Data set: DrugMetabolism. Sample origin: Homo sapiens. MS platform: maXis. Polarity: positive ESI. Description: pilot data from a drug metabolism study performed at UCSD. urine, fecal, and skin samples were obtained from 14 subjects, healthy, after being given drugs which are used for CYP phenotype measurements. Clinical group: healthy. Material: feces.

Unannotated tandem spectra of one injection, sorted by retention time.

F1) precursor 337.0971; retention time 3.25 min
# +++ above 20% of base peak
335.182
# ++ 5-20%
119.080	149.090	181.126	194.087	200.097	222.106	227.031	233.906	247.181	289.025	296.015	308.312	313.163	317.207	318.056	331.207	334.110

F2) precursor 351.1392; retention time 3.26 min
# +++ above 20% of base peak
351.143
# ++ 5-20%
91.049	150.095	184.103	194.095	240.985	261.103	266.050	291.116	298.252	304.993	316.063	328.112	333.200	335.221	339.000	349.178	349.206

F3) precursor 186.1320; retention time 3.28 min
# +++ above 20% of base peak
127.089	145.101	163.111
# ++ 5-20%
81.064	83.079	84.957	110.065	128.090	144.986	162.003	168.158	172.080	181.105	181.125
# + below 5%
155.097

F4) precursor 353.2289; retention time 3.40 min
# +++ above 20% of base peak
351.212	353.229
# ++ 5-20%
160.991	197.010	247.171	295.091	305.097	314.148	321.145	331.117	333.074	333.162	333.877
# + below 5%
115.998	235.141	269.058	288.923	305.147

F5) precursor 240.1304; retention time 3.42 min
# +++ above 20% of base peak
105.030	163.073
# ++ 5-20%
117.087	164.075

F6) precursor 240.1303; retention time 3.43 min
# +++ above 20% of base peak
105.029	163.073
# ++ 5-20%
117.088	164.076

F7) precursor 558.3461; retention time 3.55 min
# +++ above 20% of base peak
504.309
# ++ 5-20%
178.997	227.188	234.966	243.130	245.137	369.198	380.335	381.182	396.093	410.174	428.996	498.365	505.311	516.085	522.333	522.396	523.321

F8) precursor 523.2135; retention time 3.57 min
# +++ above 20% of base peak
463.194	523.219
# ++ 5-20%
202.113	225.144	303.129	352.140	365.186	391.213	420.656	444.244	450.976	465.710	486.978	497.275	519.836	521.262	521.295	521.355

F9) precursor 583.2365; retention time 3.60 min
# +++ above 20% of base peak
523.219	583.241
# ++ 5-20%
147.083	261.148	337.119	358.290	403.174	463.205	464.193	503.487	523.160	524.219	527.077	580.352	580.390	581.233	581.303	581.362

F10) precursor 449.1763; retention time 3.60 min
# +++ above 20% of base peak
449.179
# ++ 5-20%
133.064	429.246
# + below 5%
126.098	171.002	193.024	203.129	241.079	245.124	249.165	263.120	289.116	333.071	333.097	370.993	437.269	447.149	447.245

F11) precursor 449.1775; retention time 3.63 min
# +++ above 20% of base peak
449.179
# ++ 5-20%
149.055	341.104
# + below 5%
85.021	159.064	171.122	229.062	261.144	324.283	333.090	361.157	371.216	400.267	423.786	424.133	433.270	447.234	447.289

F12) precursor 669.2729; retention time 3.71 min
# +++ above 20% of base peak
337.105	338.108	353.099	669.276
# ++ 5-20%
354.107	355.116	489.208	609.257
# + below 5%
177.117	352.150	357.108	359.174	437.222	549.237	610.258	611.258	640.689	666.346

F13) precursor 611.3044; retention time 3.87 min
# +++ above 20% of base peak
365.137	611.306
# ++ 5-20%
114.066	167.087	227.134	269.104	301.102	337.108	423.196	427.221	436.977	514.104	530.046	569.237	578.823	586.297	608.331	609.330

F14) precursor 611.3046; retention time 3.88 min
# +++ above 20% of base peak
611.300
# ++ 5-20%
186.913	207.134	285.017	365.134	375.042	379.953	387.132	392.983	423.188	506.294	539.680	550.804	564.675	601.490	608.313	609.322
# + below 5%
89.059

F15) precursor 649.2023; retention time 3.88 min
# +++ above 20% of base peak
337.104
# ++ 5-20%
149.054	335.087	338.103	647.332
# + below 5%
258.198	295.218	334.173	336.225	337.237	338.071	370.168	417.201	451.259	585.302	611.027	622.041	645.500

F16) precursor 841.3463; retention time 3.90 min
# +++ above 20% of base peak
781.328	841.346
# ++ 5-20%
181.120	272.006	352.242	557.810	583.822	721.307	782.326	784.306	797.660	798.533	804.437
# + below 5%
252.134	263.901	283.052	413.691	483.181

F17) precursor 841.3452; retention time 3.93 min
# +++ above 20% of base peak
841.347
# ++ 5-20%
541.244	721.303	781.328	782.325
# + below 5%
179.095	212.077	264.992	282.109	293.087	421.207	468.980	489.188	661.307	663.299	722.301	782.392	783.327

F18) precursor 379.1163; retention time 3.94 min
# +++ above 20% of base peak
379.115
# ++ 5-20%
129.089	135.110	139.871	153.120	165.028	170.101	177.089	211.126	218.093	272.156	280.969	305.682	322.982	339.176	340.271	363.145	363.656

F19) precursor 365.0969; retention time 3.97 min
# +++ above 20% of base peak
105.023	115.038	165.067	179.143	189.068	211.143	219.149	239.040	243.077	275.175	307.203	318.131	324.126	345.202	349.170	363.171	363.217	365.099

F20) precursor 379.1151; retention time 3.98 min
# +++ above 20% of base peak
379.112
# ++ 5-20%
85.022	108.074	168.026	190.979	211.127	226.102	259.109	260.086	261.110	285.066	293.212	316.980	319.186	323.196	333.150	341.339	352.113

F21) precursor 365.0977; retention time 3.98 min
# +++ above 20% of base peak
365.098
# ++ 5-20%
149.092	160.984	165.089	227.126	255.054	260.095	275.009	286.143	329.170	345.026	348.219
# + below 5%
99.037	143.038	151.121	177.088	354.081	360.975

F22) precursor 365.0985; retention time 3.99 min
# +++ above 20% of base peak
180.987	365.101
# ++ 5-20%
125.057	133.098	133.974	134.981	146.015	208.138	211.075	212.901	219.137	247.020	255.061	299.179	325.651	330.947	337.174	363.221

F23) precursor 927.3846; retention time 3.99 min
# +++ above 20% of base peak
927.382
# ++ 5-20%
181.102	807.333	867.350	868.364	914.315
# + below 5%
235.066	264.124	480.190	492.302	508.148	545.323	575.289	653.399	804.988	814.031	819.338	828.717

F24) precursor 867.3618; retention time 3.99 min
# +++ above 20% of base peak
867.364
# ++ 5-20%
241.178	341.169	413.073	437.195	453.176	462.113	478.665	527.327	615.238	747.313	783.630	786.356	807.346	810.345	818.657	863.118	865.425

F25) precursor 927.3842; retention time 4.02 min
# +++ above 20% of base peak
927.386
# ++ 5-20%
867.370
# + below 5%
231.117	305.187	332.875	347.206	369.184	419.240	515.260	566.084	567.550	736.735	807.327	808.347	849.842	875.150	887.022	907.960

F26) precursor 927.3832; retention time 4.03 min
# +++ above 20% of base peak
927.385
# ++ 5-20%
807.339	867.374	868.368
# + below 5%
387.204	401.227	425.226	472.190	525.086	568.181	627.285	687.308	732.159	747.331	838.326	851.167	923.886	924.374

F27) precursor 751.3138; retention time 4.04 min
# +++ above 20% of base peak
437.192	438.199
# ++ 5-20%
211.133	306.963	334.268	337.098	358.168	381.127	391.210	397.204	411.219	439.237	469.098	477.030	488.177	667.457	699.052	703.763

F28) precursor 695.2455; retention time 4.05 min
# +++ above 20% of base peak
381.132	382.136
# ++ 5-20%
107.081	288.127	335.224	337.106	338.109	350.155	383.141	385.168	395.044	450.238	532.847	635.406	644.032	654.063	678.415	693.369

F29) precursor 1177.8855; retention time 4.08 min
# +++ above 20% of base peak
357.278	358.283	375.288	785.592	786.591
# ++ 5-20%
376.294	787.598
# + below 5%
215.177	247.164	334.170	339.263	359.287	393.298	394.285	749.556	767.576	788.567

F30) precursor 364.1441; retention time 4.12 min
# +++ above 20% of base peak
121.101	126.093	154.923	163.071	196.949	236.094	277.160	323.205	335.212	359.147
# ++ 5-20%
294.915

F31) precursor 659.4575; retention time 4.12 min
# +++ above 20% of base peak
357.277	358.280
# ++ 5-20%
179.143	233.172	289.154	291.214	340.280	375.293	376.292	422.138	516.115
# + below 5%
117.087	183.115	217.193	234.180	351.243	619.226	623.353

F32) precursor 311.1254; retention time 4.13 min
# +++ above 20% of base peak
142.937	311.127
# ++ 5-20%
141.121	149.055	169.062	177.054	181.018	181.121	195.141	221.115	239.108	257.189	269.133	276.874	291.121	295.218	301.039	309.250

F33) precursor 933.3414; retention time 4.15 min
# +++ above 20% of base peak
619.225	620.228
# ++ 5-20%
469.049	621.226	637.234
# + below 5%
451.036	622.226	638.236

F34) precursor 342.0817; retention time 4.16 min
# +++ above 20% of base peak
105.030	149.057	238.998	265.014	283.025
# ++ 5-20%
106.034	150.060	182.972	194.971	220.987	281.030	284.026	285.029	340.115	342.083
# + below 5%
163.075	212.981	266.019

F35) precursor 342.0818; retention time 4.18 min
# +++ above 20% of base peak
105.029	149.057	265.013	283.025	342.082
# ++ 5-20%
106.031	150.060	163.075	182.975	200.981	212.984	220.988	238.998	281.028	284.024	285.025	340.114
# + below 5%
240.000

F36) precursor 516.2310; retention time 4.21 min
# +++ above 20% of base peak
263.232	359.171	359.675
# ++ 5-20%
184.075	191.022	199.036	217.191	245.224	256.264	269.190	337.221	337.272	351.179	355.288	359.225	360.173	402.680	516.231

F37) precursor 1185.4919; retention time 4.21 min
# +++ above 20% of base peak
1185.494
# ++ 5-20%
701.382	1065.444
# + below 5%
188.119	373.074	390.245	460.859	524.203	580.212	661.321	700.081	839.854	1022.784	1034.394	1097.150	1125.415	1125.486	1144.085

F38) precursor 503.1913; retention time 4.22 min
# +++ above 20% of base peak
149.057
# ++ 5-20%
105.027	150.060	193.084	293.101	337.124
# + below 5%
99.038	199.125	238.189	245.026	294.107	338.122	346.991	347.171	449.070

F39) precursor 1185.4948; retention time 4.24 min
# +++ above 20% of base peak
1185.491
# ++ 5-20%
1125.483
# + below 5%
247.161	275.161	279.184	359.314	377.099	392.089	581.317	590.325	945.428	946.395	1007.444	1065.461	1067.455	1073.931	1126.477	1127.467

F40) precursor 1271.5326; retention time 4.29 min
# +++ above 20% of base peak
1271.531
# ++ 5-20%
1082.781	1086.945	1211.515	1212.488
# + below 5%
270.139	427.326	437.279	608.203	669.315	715.278	911.398	912.548	953.478	1151.468	1152.481	1224.529	1228.708

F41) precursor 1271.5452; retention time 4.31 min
# +++ above 20% of base peak
1271.526
# ++ 5-20%
497.266	980.375	1151.487	1211.480	1212.517	1213.513	1215.528
# + below 5%
211.142	285.161	465.287	616.314	622.112	643.371	712.733	878.836	912.401	1154.480

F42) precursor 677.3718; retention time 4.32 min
# +++ above 20% of base peak
677.372
# ++ 5-20%
337.106	351.120	365.138
# + below 5%
177.093	232.122	275.153	287.153	345.169	359.151	359.206	366.138	377.678	491.301	499.227	515.311	674.344	674.397

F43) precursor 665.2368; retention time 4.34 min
# +++ above 20% of base peak
337.105	351.120
# ++ 5-20%
338.105	352.123	353.135
# + below 5%
150.056	507.278	662.402	663.467

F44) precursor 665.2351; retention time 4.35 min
# +++ above 20% of base peak
337.103	351.120	352.123
# ++ 5-20%
338.109
# + below 5%
133.090	280.232	339.112	353.126	455.174	661.735

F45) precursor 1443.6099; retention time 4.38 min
# +++ above 20% of base peak
1443.611
# ++ 5-20%
1030.689	1323.583	1383.578
# + below 5%
380.236	436.278	454.294	463.280	497.658	498.362	663.281	844.269	978.779	1107.341	1265.593	1277.391	1350.414	1387.816

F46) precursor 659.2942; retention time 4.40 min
# +++ above 20% of base peak
345.180
# ++ 5-20%
163.076	337.105	346.186	657.035	657.402
# + below 5%
227.142	228.064	309.059	321.143	363.181	370.158	419.298	443.144	488.498	655.395	656.733	657.176

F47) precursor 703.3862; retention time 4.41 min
# +++ above 20% of base peak
703.385
# ++ 5-20%
186.096	338.149	347.180	357.151	360.213	365.128	395.226	399.080	432.677	492.284	492.337	532.383	558.307	599.050	606.869	644.007	700.381

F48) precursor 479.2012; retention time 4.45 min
# +++ above 20% of base peak
479.201
# ++ 5-20%
308.293	339.285	397.339	471.114	477.315
# + below 5%
136.049	145.106	155.097	207.096	233.082	253.101	340.291	361.699	363.194	422.275	426.199	477.275

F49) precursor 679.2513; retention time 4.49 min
# +++ above 20% of base peak
337.103	365.136
# ++ 5-20%
338.108	366.134
# + below 5%
339.110

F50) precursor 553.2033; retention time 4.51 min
# +++ above 20% of base peak
553.204
# ++ 5-20%
149.056	333.093	551.317
# + below 5%
147.039	193.083	199.124	221.115	250.156	254.150	294.816	334.098	337.104	493.253	541.121	550.085	551.567	551.647

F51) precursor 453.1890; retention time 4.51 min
# +++ above 20% of base peak
158.991	161.037	191.160	219.142	261.143	270.145	285.089	299.223	313.160	317.197	331.153	332.181	415.826	451.000	451.179	451.230	451.286	451.319

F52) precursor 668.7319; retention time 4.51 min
# +++ above 20% of base peak
668.725
# ++ 5-20%
87.041	89.055	133.085	146.090	177.110	279.816	349.076	353.177	627.384	667.057
# + below 5%
209.113	210.098	211.115	291.245	337.102	451.216	479.241

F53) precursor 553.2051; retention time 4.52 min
# +++ above 20% of base peak
551.322	553.204
# ++ 5-20%
333.097	551.656
# + below 5%
89.055	102.063	106.049	133.081	219.112	287.171	388.312	389.313	431.171	509.966	550.626	550.817	551.423	551.565

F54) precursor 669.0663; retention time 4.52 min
# +++ above 20% of base peak
669.061
# ++ 5-20%
133.085	666.719	667.072	667.407
# + below 5%
89.056	144.069	177.119	188.096	189.789	247.208	253.141	257.822	291.230	309.179	311.702	333.210	659.370

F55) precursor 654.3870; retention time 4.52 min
# +++ above 20% of base peak
654.384
# ++ 5-20%
89.056	133.085	177.109	337.106	338.103	353.180	365.136	652.044	652.396	652.715
# + below 5%
166.087	276.154	335.163	337.195	353.222	407.206	651.307

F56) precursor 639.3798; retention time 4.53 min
# +++ above 20% of base peak
89.055	109.921	117.088	121.060	133.085	144.072	164.108	166.090	177.111	188.100	247.203	365.134	366.133	451.233	636.443	637.357	637.711
# ++ 5-20%
495.253

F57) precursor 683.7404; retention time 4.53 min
# +++ above 20% of base peak
338.107	365.136	366.141	683.736
# ++ 5-20%
89.055	133.082	232.125	320.198	337.103	337.204	339.114	343.219	367.141	680.357	681.393	681.745	682.081
# + below 5%
333.210

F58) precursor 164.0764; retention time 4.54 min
# +++ above 20% of base peak
105.029	164.076
# ++ 5-20%
106.032

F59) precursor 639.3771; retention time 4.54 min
# +++ above 20% of base peak
637.373	637.715	639.374
# ++ 5-20%
133.082	177.108	298.173	300.289	365.141
# + below 5%
89.056	124.079	134.089	163.072	188.100	247.208	254.145	317.251	407.204	637.427

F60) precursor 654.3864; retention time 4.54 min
# +++ above 20% of base peak
652.387	654.384
# ++ 5-20%
133.084	177.111	188.100	210.117	291.235	652.046	652.721
# + below 5%
89.052	166.085	247.204	301.840	309.178	333.208	451.236	630.037	651.327
